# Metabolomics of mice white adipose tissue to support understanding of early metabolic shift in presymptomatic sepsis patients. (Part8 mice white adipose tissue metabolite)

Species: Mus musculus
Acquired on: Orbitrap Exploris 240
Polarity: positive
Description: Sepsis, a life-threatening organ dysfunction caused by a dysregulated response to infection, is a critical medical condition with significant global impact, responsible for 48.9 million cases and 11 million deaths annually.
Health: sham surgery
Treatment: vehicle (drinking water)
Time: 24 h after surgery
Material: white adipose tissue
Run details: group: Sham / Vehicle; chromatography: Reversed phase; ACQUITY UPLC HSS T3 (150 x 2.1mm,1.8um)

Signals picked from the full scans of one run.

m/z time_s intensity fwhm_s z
628.380 609 5.5e4 4 -
250.214 610 2.2e5 4 -
521.829 610 1.1e5 49 -
103.050 610 7.2e4 24 -
237.221 610 6.9e4 15 -
332.291 610 6.6e4 5 -
365.303 610 6.0e4 5 -
691.351 610 5.4e4 3 -
472.780 610 7.1e4 54 -
185.154 610 6.4e4 9 -
111.044 611 6.5e4 7 -
172.170 611 6.4e4 5 -
615.455 611 6.2e4 7 -
220.934 611 5.4e4 7 -
313.274 612 4.8e5 12 1
177.956 612 8.6e4 9 -
579.361 612 8.4e4 15 -
479.371 612 8.3e4 5 -
447.283 612 7.9e4 5 -
235.205 612 6.6e4 3 -
489.314 612 6.1e4 3 -
455.288 612 6.1e4 6 -
637.469 612 5.8e4 4 -
440.268 612 6.3e4 12 -
313.178 612 6.0e4 9 -
265.216 613 5.9e4 4 -
542.426 614 1.1e5 3 -
323.916 614 1.0e5 61 -
206.988 614 7.3e4 11 -
431.777 614 6.2e4 5 -
157.084 614 5.4e4 7 -
387.322 614 1.3e5 4 -
129.055 614 9.5e4 72 -
150.112 614 7.2e4 5 -
608.386 614 7.0e4 5 -
113.096 614 6.7e4 5 -
498.400 615 9.5e4 3 -
350.947 615 8.5e4 41 -
570.458 615 5.8e4 11 -
261.242 616 5.7e5 5 1
527.403 616 2.1e5 19 -
283.225 616 8.5e4 5 -
278.269 616 8.2e4 3 -
320.316 616 2.2e5 5 -
303.289 616 1.9e5 5 -
115.039 616 1.5e5 71 -
383.246 616 1.2e5 3 -
454.374 616 1.1e5 3 -
400.273 616 9.8e4 3 -
427.210 616 9.8e4 3 -
284.267 616 7.8e4 24 -
254.248 616 6.8e4 4 -
722.505 616 6.2e4 3 -
385.154 617 3.4e5 5 1
311.295 617 1.5e5 7 -
410.348 617 8.9e4 3 -
85.101 617 7.5e4 15 -
213.185 617 7.4e4 16 -
422.311 617 6.8e4 7 -
103.075 617 6.4e4 16 -
305.269 618 1.4e5 4 -
399.272 618 9.2e4 5 -
281.210 618 8.9e4 12 -
135.080 618 8.6e4 9 -
97.101 618 7.9e4 22 -
283.263 618 3.5e5 139 -
394.215 618 1.8e5 3 -
527.904 618 1.2e5 19 -
322.295 618 9.9e4 3 -
265.253 618 9.2e4 14 -
318.264 618 8.2e4 26 -
481.817 618 8.1e4 57 -
678.479 618 8.0e4 5 -
313.310 618 7.6e4 18 -
408.230 618 6.1e4 3 -
215.126 618 6.1e4 14 -
325.235 619 2.4e5 5 -
634.453 619 9.1e4 7 -
507.793 619 8.4e4 89 -
247.206 619 7.7e4 3 -
303.253 619 7.1e4 5 -
278.247 619 7.0e4 4 -
241.142 619 7.0e4 7 -
154.123 619 7.0e4 7 -
601.375 619 6.2e4 5 -
87.084 619 2.0e5 9 -
326.269 619 1.2e5 12 -
200.128 619 9.1e4 66 -
93.070 619 7.1e4 9 -
197.117 619 6.4e4 26 -
672.411 619 6.4e4 5 -
345.257 620 9.1e4 3 -
590.426 620 8.8e4 7 -
517.778 620 7.2e4 26 -
295.226 620 6.3e4 7 -
564.359 621 8.5e4 30 -
111.080 621 8.3e4 85 -
296.899 621 8.3e4 10 -
593.442 621 7.1e4 6 -
237.221 621 7.0e4 5 -
106.086 621 6.5e4 8 -
546.400 621 9.2e4 9 -
163.075 621 8.0e4 107 -
135.117 621 6.6e4 17 -
619.528 621 6.6e4 24 -
370.295 622 1.7e5 10 -
414.322 622 1.1e5 9 -
502.374 622 9.4e4 7 -
98.079 622 7.4e4 36 -
532.710 622 7.2e4 8 -
556.442 622 7.1e4 11 -
230.890 622 5.9e4 8 -
285.206 622 5.4e4 4 -
631.894 622 5.4e4 8 -
458.348 623 8.4e4 9 -
174.962 623 8.1e4 29 -
246.178 623 7.6e4 33 -
119.086 623 6.0e4 6 -
127.112 623 1.1e5 76 -
127.075 623 7.2e4 5 -
571.429 623 6.4e4 7 -
320.920 623 6.2e4 7 -
143.107 623 6.0e4 14 -
365.303 623 5.7e4 9 -
520.339 624 2.9e5 5 -
136.990 624 7.9e4 31 -
624.236 624 7.0e4 11 -
229.143 624 5.8e4 10 -
86.060 625 8.8e4 67 -
485.356 625 6.7e4 3 -
467.301 625 6.4e4 7 -
313.178 625 5.9e4 9 -
321.240 625 1.0e5 5 -
238.099 625 7.4e4 12 -
153.127 625 7.3e4 25 -
521.773 625 6.6e4 5 -
185.154 625 6.5e4 10 -
496.421 625 6.4e4 6 -
463.342 626 1.2e5 9 -
352.306 626 5.5e4 7 -
441.330 627 1.3e5 5 -
557.348 627 8.4e4 31 -
244.191 627 8.0e4 57 -
505.892 627 7.3e4 10 -
202.144 627 5.8e4 7 -
399.347 627 7.4e4 11 -
653.406 627 7.3e4 12 -
471.236 628 5.6e5 5 1
444.299 628 3.9e5 5 1
449.254 628 3.4e5 5 1
487.210 628 2.6e5 5 -
347.316 628 1.9e5 5 -
278.247 628 6.6e4 11 -
67.054 628 6.4e4 7 -
364.342 629 5.9e5 5 1
371.101 629 5.1e5 5 1
579.362 629 8.5e4 9 -
631.393 629 8.5e4 16 -
113.096 629 8.5e4 28 -
422.311 629 7.3e4 24 -
177.956 629 6.3e4 9 -
535.335 629 9.5e4 45 -
190.988 629 7.8e4 52 -
291.195 629 7.2e4 11 -
183.138 630 8.4e4 12 -
587.868 630 8.2e4 6 -
197.154 630 7.4e4 12 -
361.222 630 7.3e4 9 -
469.329 630 6.8e4 15 -
503.799 630 6.3e4 23 -
732.547 631 1.8e5 9 1
469.296 631 8.4e4 4 -
328.012 631 5.5e4 11 -
228.232 631 4.2e5 6 -
415.212 631 9.8e4 12 -
207.159 631 8.9e4 14 -
237.185 631 7.8e4 16 -
848.514 631 6.5e4 5 -
142.086 631 6.2e4 10 -
143.107 631 5.8e4 4 -
244.227 631 5.6e4 5 -
314.269 632 2.0e5 5 -
518.813 632 7.0e4 9 -
193.159 632 6.0e4 6 -
689.525 633 1.1e5 17 -
213.185 633 7.9e4 40 -
716.437 633 7.2e4 16 -
579.362 633 6.5e4 3 -
505.390 634 1.5e5 18 -
440.869 634 6.3e4 6 -
282.204 634 6.1e4 13 -
129.048 634 5.9e4 5 -
279.232 635 1.6e5 9 -
193.143 635 8.8e4 87 -
600.468 635 4.7e5 10 -
199.126 635 8.3e4 59 -
246.862 635 7.6e4 28 -
615.455 635 7.5e4 5 -
215.126 635 6.4e4 11 -
485.356 635 6.1e4 5 -
362.211 636 1.9e5 4 -
206.089 636 9.4e4 124 -
463.343 636 9.3e4 3 -
549.416 636 7.6e4 7 -
153.127 636 7.5e4 6 -
223.206 636 7.5e4 6 -
379.238 637 4.8e5 4 1
515.262 637 3.5e5 5 1
250.086 637 2.9e5 5 -
493.280 637 2.8e5 5 -
531.236 637 1.6e5 3 -
391.342 637 1.4e5 5 -
384.193 637 1.2e5 4 -
413.324 637 1.1e5 3 -
572.453 637 9.8e4 3 -
521.773 637 6.9e4 7 -
326.147 637 6.8e4 13 -
457.400 637 1.0e5 3 -
237.221 637 7.1e4 12 -
254.248 637 6.7e4 4 -
328.321 637 6.4e4 4 -
470.812 637 5.6e4 3 -
513.419 638 2.1e5 5 -
441.330 638 1.3e5 8 -
187.133 638 1.0e5 69 -
67.054 638 6.0e4 5 -
173.117 639 2.6e5 7 -
188.128 639 2.5e5 6 -
341.209 639 2.3e5 5 -
135.080 639 1.1e5 13 -
211.206 639 1.1e5 3 -
89.085 639 8.6e4 95 -
793.488 639 8.2e4 3 -
119.086 639 7.6e4 18 -
468.390 639 5.0e5 6 -
771.476 639 1.8e5 3 2
320.279 639 1.7e5 4 -
352.246 639 1.4e5 4 -
142.123 639 9.7e4 8 -
135.102 639 8.1e4 38 -
193.122 639 7.9e4 26 -
210.110 639 7.8e4 3 -
143.107 639 7.1e4 5 -
199.133 639 6.8e4 28 -
295.226 639 6.1e4 6 -
185.154 640 6.9e4 5 -
331.889 640 6.6e4 7 -
402.358 640 6.0e4 9 -
313.177 640 5.7e4 4 -
192.008 640 5.7e4 5 -
749.464 641 1.4e5 6 -
776.573 641 9.5e4 18 -
469.295 641 9.2e4 9 -
446.802 641 7.9e4 13 -
363.311 641 9.4e4 16 -
587.868 641 8.2e4 18 -
158.962 641 6.1e4 6 -
125.032 642 6.6e4 5 -
653.406 642 6.5e4 6 -
177.956 642 5.5e4 4 -
733.551 643 7.9e4 3 -
244.227 643 6.5e4 5 -
401.337 643 2.0e5 5 -
727.450 643 1.9e5 6 2
261.221 643 1.9e5 5 -
483.377 643 1.2e5 18 -
143.070 643 7.5e4 24 -
688.521 644 3.0e5 5 -
457.350 644 1.7e5 5 -
559.289 644 1.4e5 4 -
225.185 644 8.3e4 14 -
181.987 644 6.1e4 4 -
705.437 644 3.4e5 5 2
243.195 644 6.7e4 16 -
84.044 645 9.4e4 82 -
804.489 645 5.6e4 5 -
683.424 646 3.9e5 5 2
644.495 646 3.4e5 6 1
514.377 646 7.3e4 6 -
207.174 646 7.3e4 16 -
499.815 646 6.7e4 9 -
268.227 646 6.5e4 33 -
492.364 646 6.2e4 5 -
129.048 646 6.0e4 8 -
193.159 646 5.9e4 7 -
121.954 646 5.7e4 5 -
601.471 647 1.7e5 5 -
144.066 647 9.0e4 55 -
517.778 647 8.6e4 20 -
229.143 647 7.1e4 9 -
327.078 647 6.8e4 8 -
431.777 647 5.5e4 9 -
661.411 648 5.1e5 6 2
369.428 648 1.0e5 45 -
631.392 648 1.0e5 6 -
319.284 648 9.2e4 19 -
193.122 648 8.4e4 113 -
347.125 648 7.3e4 6 -
67.054 648 6.9e4 8 -
244.227 648 6.1e4 5 -
556.442 648 5.3e5 6 1
281.912 648 8.1e4 44 -
565.855 648 7.9e4 5 -
479.371 648 6.7e4 16 -
158.962 648 5.6e4 7 -
679.341 649 8.7e4 36 -
199.133 649 7.7e4 12 -
97.101 649 7.3e4 39 -
215.126 649 6.3e4 4 -
187.096 649 6.2e4 9 -
114.066 649 5.9e4 8 -
284.267 649 5.9e4 7 -
529.382 650 1.5e5 4 -
481.891 650 6.4e4 4 -
512.416 650 5.4e5 7 -
576.378 650 3.6e5 5 1
85.101 650 7.1e4 23 -
503.799 650 6.5e4 11 -
89.964 650 6.4e4 5 -
609.881 650 6.2e4 5 -
148.973 650 5.9e4 7 -
368.425 651 3.4e5 59 -
507.369 651 1.3e5 5 -
135.117 651 7.5e4 17 -
716.436 651 7.1e4 7 -
150.112 651 5.7e4 5 -
469.393 652 1.6e5 5 -
716.518 652 1.2e5 8 -
415.211 652 7.2e4 14 -
528.768 652 7.1e4 19 -
70.073 652 7.1e4 9 -
631.894 652 6.8e4 7 -
485.356 652 1.7e5 5 -
267.231 652 7.6e4 65 -
424.363 653 3.9e5 7 -
281.247 653 1.5e5 11 -
139.075 653 7.2e4 12 -
549.507 653 5.9e4 10 -
393.297 653 5.7e4 3 -
463.343 654 1.9e5 5 2
503.887 654 1.4e5 20 -
564.359 654 7.6e4 29 -
467.301 654 6.9e4 3 -
518.812 654 6.8e4 9 -
336.326 654 3.1e5 13 1
380.337 654 1.5e5 8 -
665.460 654 1.2e5 187 -
602.429 654 9.4e4 7 -
197.154 654 8.8e4 53 -
257.248 654 7.9e4 9 -
246.863 654 7.6e4 12 -
148.977 654 6.2e4 6 -
441.330 655 2.0e5 5 2
358.308 655 1.2e5 9 -
491.309 655 9.7e4 11 -
291.232 655 9.5e4 5 -
70.065 655 7.1e4 32 -
331.889 655 6.9e4 6 -
285.206 655 6.1e4 6 -
521.772 655 6.1e4 5 -
661.312 656 2.9e5 98 -
684.297 656 1.2e5 79 -
365.303 656 8.8e4 45 -
246.178 656 7.8e4 55 -
258.215 656 7.6e4 16 -
75.811 656 7.1e4 71 -
447.283 656 6.3e4 3 -
628.463 656 1.9e5 6 -
419.818 656 1.1e5 4 -
574.863 656 1.0e5 4 -
504.389 656 1.0e5 22 -
207.159 656 6.5e4 18 -
168.102 656 6.1e4 5 -
620.404 657 2.4e5 5 1
536.390 657 1.2e5 10 -
820.598 657 1.0e5 4 -
285.298 657 8.8e4 19 -
619.527 657 7.9e4 28 -
628.381 657 5.9e4 8 -
399.358 658 5.7e5 5 1
540.447 658 4.9e5 5 1
699.267 658 3.1e5 103 -
421.340 658 1.4e5 4 -
558.403 658 1.1e5 12 -
183.138 658 8.5e4 96 -
585.440 658 8.4e4 3 -
183.174 658 7.4e4 21 -
113.096 658 7.1e4 9 -
177.956 658 6.3e4 16 -
511.328 658 6.6e4 7 -
193.159 658 5.9e4 10 -
776.573 659 2.1e5 5 1
469.295 659 1.1e5 14 -
514.376 659 9.8e4 5 -
127.075 659 8.3e4 61 -
479.371 659 6.9e4 4 -
243.195 659 6.2e4 5 -
584.437 660 2.0e5 7 -
468.290 660 1.4e5 5 -
492.364 660 9.4e4 5 -
